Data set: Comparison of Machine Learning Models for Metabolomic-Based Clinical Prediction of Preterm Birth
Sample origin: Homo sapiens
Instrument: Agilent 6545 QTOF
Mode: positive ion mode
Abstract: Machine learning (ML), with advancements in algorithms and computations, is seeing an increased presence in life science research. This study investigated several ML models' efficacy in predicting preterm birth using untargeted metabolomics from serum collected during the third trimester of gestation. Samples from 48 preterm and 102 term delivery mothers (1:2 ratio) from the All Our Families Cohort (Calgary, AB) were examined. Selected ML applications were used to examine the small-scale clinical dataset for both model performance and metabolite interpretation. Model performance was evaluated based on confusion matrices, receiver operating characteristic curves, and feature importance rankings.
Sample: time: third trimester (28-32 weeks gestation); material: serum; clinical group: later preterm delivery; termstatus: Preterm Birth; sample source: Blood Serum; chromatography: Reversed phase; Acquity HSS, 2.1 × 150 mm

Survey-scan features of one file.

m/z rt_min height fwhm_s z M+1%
235.130 5.68 1.0e3 4 - -
142.122 5.68 7.4e2 6 - -
205.133 5.68 6.7e2 3 - -
122.096 5.69 1.0e3 5 - -
91.504 5.69 6.2e2 11 - -
205.083 5.70 3.8e3 4 1 9
181.120 5.70 8.5e2 4 - -
655.386 5.70 6.1e2 7 - -
475.206 5.70 9.3e2 3 1 34
488.342 5.70 6.9e2 8 - -
269.136 5.71 2.8e3 13 - -
220.130 5.71 9.5e2 4 - -
207.159 5.72 1.5e3 3 - -
263.125 5.72 7.9e2 15 - -
267.156 5.73 1.2e3 4 - -
280.165 5.73 7.8e2 4 - -
339.186 5.73 5.4e2 6 - -
192.065 5.74 5.8e2 3 - -
312.216 5.74 3.0e3 3 1 16
176.070 5.74 7.8e2 4 - -
250.141 5.74 5.3e2 5 - -
361.203 5.76 5.5e2 5 - -
463.250 5.76 1.3e3 8 - -
151.070 5.76 1.1e3 4 - -
227.164 5.76 6.7e2 3 - -
299.145 5.76 6.4e2 14 - -
245.174 5.77 3.5e3 4 1 14
153.127 5.77 1.2e3 3 - -
146.980 5.77 7.3e2 24 - -
135.117 5.77 6.5e2 4 - -
263.185 5.77 6.2e2 4 - -
355.126 5.77 1.4e3 3 - -
309.226 5.77 8.4e2 7 - -
224.127 5.77 5.6e2 4 - -
183.078 5.78 3.6e3 3 - -
393.180 5.78 5.7e2 4 - -
98.984 5.79 1.3e3 4 - -
90.507 5.79 1.4e3 126 - -
310.200 5.79 8.3e2 6 - -
357.188 5.80 3.4e3 5 1 14
174.091 5.80 6.0e2 5 - -
238.142 5.80 6.1e2 4 - -
123.081 5.81 1.7e3 4 - -
164.071 5.81 1.1e3 3 - -
241.141 5.81 2.4e3 4 1 12
265.104 5.81 1.2e3 3 - -
169.086 5.81 1.1e3 21 - -
205.083 5.82 2.2e3 6 - -
136.056 5.82 1.4e3 9 - -
200.128 5.82 1.4e3 3 - -
274.141 5.82 1.4e3 7 - -
314.231 5.82 1.1e3 2 - -
239.162 5.82 9.4e2 4 - -
507.276 5.82 9.0e2 10 - -
203.105 5.82 8.1e2 3 - -
269.099 5.82 6.3e2 2 - -
251.089 5.82 3.1e3 9 1 12
538.326 5.82 1.3e3 8 - -
327.177 5.82 1.1e3 3 - -
246.130 5.82 8.8e2 4 - -
206.115 5.82 5.8e2 3 - -
217.083 5.82 5.4e2 4 - -
311.146 5.83 2.6e3 4 1 22
225.110 5.83 1.1e3 5 - -
189.003 5.83 5.7e2 7 - -
212.098 5.84 2.9e3 4 2 13
332.120 5.84 8.3e2 5 2 50
331.617 5.84 7.6e2 4 - -
245.047 5.84 7.0e2 4 - -
244.985 5.84 5.9e2 4 - -
339.096 5.84 5.8e2 4 - -
303.080 5.84 5.7e2 4 - -
297.172 5.85 3.3e3 3 2 46
307.157 5.85 3.0e3 4 2 32
343.067 5.85 2.5e3 4 - -
321.122 5.85 2.5e3 4 1 14
71.085 5.85 1.9e3 7 - -
229.076 5.85 1.8e3 4 - -
297.062 5.85 1.5e3 4 - -
273.070 5.85 1.3e3 5 - -
107.966 5.85 1.1e3 4 - -
117.091 5.85 1.0e3 4 - -
296.108 5.85 7.0e2 3 - -
333.038 5.85 6.1e2 3 - -
314.149 5.85 6.0e2 4 - -
203.109 5.85 5.8e2 7 - -
533.187 5.85 5.7e2 4 - -
313.148 5.85 3.2e3 4 2 28
202.113 5.85 2.8e3 4 2 32
425.212 5.85 2.7e3 4 1 20
281.098 5.85 2.4e3 5 1 13
419.194 5.85 2.2e3 4 1 18
360.056 5.85 1.2e3 3 - -
324.136 5.85 9.7e2 4 2 45
456.141 5.85 8.0e2 3 - -
217.087 5.85 7.8e2 4 - -
432.163 5.85 6.7e2 3 - -
296.155 5.85 6.6e2 5 - -
220.086 5.85 5.9e2 3 - -
231.107 5.85 5.5e2 4 - -
336.086 5.85 5.4e2 6 - -
235.092 5.86 2.1e3 7 - -
223.049 5.86 1.8e3 4 - -
219.089 5.86 1.7e3 3 2 28
155.038 5.86 1.6e3 5 - -
217.589 5.86 1.3e3 4 - -
263.057 5.86 1.1e3 4 - -
403.228 5.86 1.1e3 4 - -
190.001 5.86 8.8e2 5 - -
327.143 5.86 8.6e2 5 - -
345.157 5.86 8.2e2 4 - -
131.929 5.86 8.9e2 4 - -
338.097 5.86 8.6e2 4 - -
161.065 5.87 1.5e3 9 - -
203.065 5.87 8.5e2 3 - -
273.109 5.87 5.9e2 5 - -
156.068 5.87 1.0e3 8 - -
112.991 5.87 8.7e2 8 - -
172.028 5.88 2.0e3 9 - -
283.151 5.88 2.2e3 8 - -
237.109 5.88 2.0e3 10 - -
290.045 5.88 9.3e2 9 - -
581.349 5.89 4.1e3 7 1 25
241.104 5.89 2.8e3 4 1 12
196.131 5.89 7.9e2 3 - -
173.053 5.89 6.4e2 3 - -
329.193 5.90 2.4e3 6 1 21
129.091 5.90 8.6e2 3 - -
274.658 5.90 1.6e3 3 2 39
404.194 5.90 6.5e2 3 - -
179.599 5.91 1.6e3 3 2 24
253.104 5.91 7.3e2 9 - -
305.135 5.91 6.2e2 3 - -
465.247 5.91 6.1e2 4 - -
125.096 5.91 6.0e2 5 - -
105.051 5.92 1.0e3 4 - -
363.271 5.92 6.0e2 2 - -
207.099 5.92 3.7e3 11 - -
156.138 5.92 1.0e3 4 - -
355.126 5.93 1.8e3 3 1 21
161.096 5.93 6.0e2 3 - -
301.117 5.93 5.8e2 4 - -
279.156 5.94 2.4e3 8 1 21
229.141 5.94 1.3e3 4 - -
179.104 5.94 1.2e3 4 - -
273.167 5.95 1.6e3 4 - -
625.375 5.95 2.6e3 8 1 27
457.232 5.95 7.2e2 2 - -
551.302 5.96 8.3e2 7 - -
464.190 5.96 7.7e2 3 - -
293.135 5.96 1.8e3 5 - -
152.016 5.96 1.8e3 3 - -
374.214 5.96 1.1e3 6 - -
223.130 5.97 2.8e3 4 - -
195.099 5.98 1.9e3 4 1 13
333.144 5.99 3.9e3 3 1 17
287.182 5.99 2.1e3 6 1 15
209.078 5.99 1.3e3 4 - -
139.112 5.99 1.3e3 4 - -
157.122 5.99 8.7e2 3 - -
144.138 6.00 1.7e3 4 - -
224.127 6.00 6.7e2 6 - -
595.328 6.02 7.4e2 8 - -
669.401 6.02 1.3e3 7 - -
219.098 6.02 9.0e2 9 - -
295.151 6.03 2.0e3 9 1 17
280.019 6.03 1.1e3 3 - -
149.023 6.04 1.7e3 4 - -
346.195 6.04 1.0e3 8 2 32
239.029 6.04 7.0e2 3 - -
257.136 6.04 8.1e2 7 - -
271.151 6.05 2.0e3 7 1 15
458.331 6.05 5.5e2 8 - -
203.104 6.06 3.8e3 3 1 11
281.135 6.06 1.6e3 5 - -
181.122 6.06 6.1e2 4 - -
713.427 6.07 6.3e2 7 - -
368.209 6.08 1.1e3 7 2 38
177.148 6.08 1.0e3 4 - -
223.093 6.08 2.2e3 4 - -
261.108 6.08 1.4e3 6 - -
309.130 6.08 1.3e3 7 - -
163.568 6.09 2.9e3 4 2 26
247.153 6.09 2.9e3 4 1 14
313.161 6.09 8.7e2 9 - -
142.122 6.09 7.3e2 6 - -
537.263 6.09 5.9e2 3 - -
389.213 6.09 5.3e2 14 - -
291.118 6.10 3.4e3 4 - -
301.072 6.10 7.0e2 5 - -
143.054 6.11 1.3e3 4 - -
317.192 6.11 1.1e3 3 - -
236.127 6.11 1.0e3 3 - -
251.125 6.11 2.7e3 5 1 11
239.162 6.11 2.2e3 4 1 11
253.104 6.11 6.3e2 5 - -
319.114 6.12 6.7e2 4 - -
502.357 6.12 5.9e2 9 - -
265.104 6.12 6.4e2 9 - -
283.151 6.13 3.2e3 4 1 18
247.001 6.13 5.6e2 8 - -
253.140 6.13 3.2e3 8 1 13
178.086 6.13 2.2e3 3 - -
271.148 6.13 2.0e3 4 1 15
255.119 6.14 1.7e3 4 - -
433.239 6.14 6.1e2 11 - -
225.110 6.15 1.2e3 4 - -
277.104 6.15 5.7e2 6 - -
224.081 6.16 5.8e2 3 - -
390.221 6.16 9.9e2 7 - -
141.554 6.16 7.5e2 4 - -
339.177 6.16 5.5e2 7 - -
204.099 6.17 3.6e3 3 1 12
202.099 6.17 1.2e3 3 - -
285.097 6.18 1.8e3 3 - -
125.095 6.19 9.2e2 4 - -
171.101 6.19 6.1e2 4 - -
296.149 6.19 5.4e2 6 - -
233.075 6.19 8.6e2 4 - -
134.546 6.19 8.3e2 3 - -
412.234 6.19 7.4e2 8 2 47
211.094 6.20 2.4e3 4 - -
303.120 6.20 1.7e3 4 1 20
347.159 6.20 6.2e2 4 - -
277.141 6.22 2.1e3 32 1 17
209.114 6.22 2.1e3 4 - -
265.141 6.22 1.5e3 17 - -
122.096 6.22 6.2e2 5 - -
209.078 6.23 1.2e3 4 - -
477.266 6.23 9.7e2 9 - -
238.108 6.23 1.2e3 4 - -
325.161 6.23 9.2e2 8 - -
361.218 6.23 8.0e2 3 - -
357.187 6.24 2.3e3 3 1 16
302.232 6.25 1.9e3 4 - -
241.140 6.25 1.6e3 5 - -
236.128 6.25 1.5e3 4 - -
239.162 6.25 2.7e3 3 - -
434.247 6.25 6.8e2 6 - -
180.048 6.27 1.4e3 3 - -
305.135 6.27 9.3e2 5 - -
231.099 6.27 1.3e3 7 - -
341.193 6.27 1.0e3 4 - -
225.147 6.28 7.4e2 4 - -
237.109 6.28 3.1e3 5 - -
197.078 6.28 1.7e3 3 - -
183.149 6.28 8.3e2 4 - -
285.130 6.29 1.1e3 4 - -
521.291 6.29 1.1e3 9 1 30
264.157 6.30 1.1e3 4 - -
249.109 6.31 2.0e3 5 1 14
243.157 6.32 1.4e3 3 - -
227.127 6.32 1.2e3 5 - -
289.102 6.32 1.0e3 4 - -
255.120 6.32 3.1e3 4 1 11
105.033 6.32 9.2e2 4 - -
639.391 6.33 3.7e3 9 1 27
223.093 6.33 1.4e3 6 - -
302.031 6.33 5.5e2 3 - -
326.982 6.33 6.6e2 3 - -
261.109 6.34 1.9e3 7 - -
242.175 6.34 6.6e2 3 - -
405.245 6.34 6.1e2 3 - -
139.112 6.34 5.8e2 4 - -
235.130 6.35 2.7e3 8 - -
132.004 6.35 1.3e3 76 - -
565.318 6.35 8.9e2 9 - -
363.216 6.35 9.1e2 3 - -
683.417 6.36 2.0e3 8 1 30
209.114 6.38 2.3e3 4 - -
353.203 6.38 1.6e3 8 - -
299.145 6.38 1.5e3 5 - -
323.146 6.38 8.2e2 19 - -
279.156 6.38 2.3e3 13 - -
222.146 6.39 2.4e3 9 - -
252.156 6.39 9.9e2 4 - -
197.115 6.39 6.1e2 6 - -
609.344 6.39 7.8e2 9 - -
235.094 6.40 1.8e3 4 - -
190.086 6.40 7.9e2 3 - -
375.718 6.40 6.7e2 10 - -
157.078 6.41 1.2e3 3 - -
267.185 6.41 1.1e3 3 - -
351.177 6.41 6.4e2 7 - -
357.187 6.41 3.2e3 3 1 18
242.114 6.41 5.3e2 4 - -
375.216 6.42 2.1e3 9 - -
255.193 6.43 1.7e3 3 - -
727.443 6.43 9.5e2 7 - -
265.104 6.43 9.0e2 7 - -
212.037 6.43 6.4e2 3 - -
337.162 6.43 2.4e3 4 1 16
653.370 6.44 6.1e2 8 - -
122.096 6.44 3.2e3 4 - -
121.089 6.45 6.0e2 4 - -
243.157 6.46 2.2e3 6 - -
245.132 6.46 7.0e2 3 - -
192.107 6.46 5.7e2 15 - -
195.099 6.46 3.9e3 4 - -
397.229 6.46 1.7e3 9 2 40
327.177 6.47 1.8e3 5 - -
341.193 6.47 6.2e2 4 - -
329.156 6.48 9.0e2 8 - -
191.104 6.48 4.2e3 16 - -
279.120 6.48 9.2e2 5 - -
241.177 6.49 6.2e2 4 - -
246.243 6.49 2.6e3 3 1 15
433.276 6.49 2.3e3 8 - -
419.242 6.49 1.4e3 8 2 44
250.141 6.49 5.5e2 5 - -
281.201 6.50 1.2e3 4 1 32
241.104 6.50 8.6e2 4 - -
339.177 6.52 9.5e2 5 - -
238.177 6.53 9.9e2 4 - -
214.143 6.53 9.0e2 3 - -
304.028 6.53 7.8e2 4 - -
309.130 6.53 5.7e2 6 - -
302.032 6.53 1.2e3 4 - -
477.302 6.54 3.7e3 9 1 22
314.232 6.54 6.4e2 5 - -
219.174 6.54 1.2e3 3 - -
382.206 6.54 5.4e2 8 - -
441.255 6.55 1.2e3 8 2 44
432.256 6.55 1.5e3 5 - -
287.182 6.55 1.1e3 4 - -
193.120 6.56 1.8e3 7 - -
463.269 6.56 9.0e2 7 2 52
107.085 6.56 6.2e2 15 - -
297.130 6.56 2.1e3 4 1 13
294.167 6.57 6.3e2 4 - -
267.120 6.58 3.3e3 5 1 16
219.099 6.58 9.0e2 5 - -
253.141 6.59 2.7e3 6 1 14
263.125 6.59 2.5e3 7 - -
227.104 6.59 1.3e3 3 - -
122.096 6.60 2.6e3 5 - -
297.196 6.60 8.5e2 3 - -
311.109 6.60 1.0e3 4 - -
208.134 6.60 6.2e2 3 - -
144.138 6.61 1.7e3 3 - -
273.168 6.61 6.5e2 3 - -
273.109 6.61 5.4e2 5 - -
387.234 6.61 1.5e3 6 - -
243.158 6.62 2.5e3 4 1 14
261.169 6.62 2.4e3 3 1 14
305.134 6.62 1.4e3 5 - -
299.117 6.62 5.9e2 4 - -
211.133 6.62 5.8e2 6 - -
285.165 6.62 2.0e3 4 - -
170.575 6.62 1.8e3 3 2 15
485.282 6.62 6.3e2 8 2 47
331.208 6.63 2.1e3 7 1 17
263.161 6.64 3.1e3 4 - -
214.143 6.64 1.0e3 4 - -
285.130 6.65 3.2e3 3 - -
401.167 6.67 2.1e3 3 1 19
142.562 6.67 1.3e3 4 - -
289.096 6.67 8.9e2 4 - -
109.101 6.68 1.7e3 3 - -
227.126 6.68 1.2e3 5 - -
311.146 6.69 1.2e3 10 - -
205.083 6.70 9.1e2 13 - -
170.154 6.70 7.3e2 4 - -
123.081 6.71 2.0e3 17 - -
123.092 6.71 6.2e2 37 - -
375.234 6.72 2.5e3 5 1 13
271.115 6.72 2.1e3 5 - -
697.433 6.74 2.4e3 9 1 30
360.713 6.74 7.6e2 10 - -
253.177 6.75 5.9e2 4 - -
535.307 6.75 5.5e2 13 - -
208.133 6.75 2.0e3 3 - -
360.211 6.76 2.0e3 10 - -
301.162 6.76 9.2e2 6 - -
382.224 6.76 2.8e3 8 1 13
741.459 6.76 1.3e3 8 - -
269.172 6.77 8.9e2 4 - -
148.562 6.77 6.3e2 3 - -
237.146 6.78 2.7e3 4 1 23
261.109 6.78 2.7e3 4 1 16
297.130 6.78 1.1e3 4 - -
382.726 6.78 1.1e3 8 - -
177.089 6.78 8.1e2 4 - -
101.950 6.78 7.4e2 56 - -
785.484 6.78 7.3e2 9 1 43
401.759 6.78 5.9e2 9 - -
329.192 6.78 5.9e2 10 - -
226.973 6.79 9.7e2 4 - -
404.237 6.80 2.8e3 9 2 35
334.237 6.80 2.4e3 3 1 18
193.120 6.80 1.3e3 5 - -
579.333 6.80 6.0e2 11 - -
81.520 6.80 2.2e3 89 - -
419.260 6.80 1.4e3 7 - -
623.359 6.80 6.6e2 11 - -
112.059 6.80 5.9e2 5 - -
251.125 6.81 1.7e3 9 - -
183.101 6.81 2.5e3 15 - -
267.120 6.81 1.5e3 5 - -
426.250 6.82 2.5e3 9 2 42
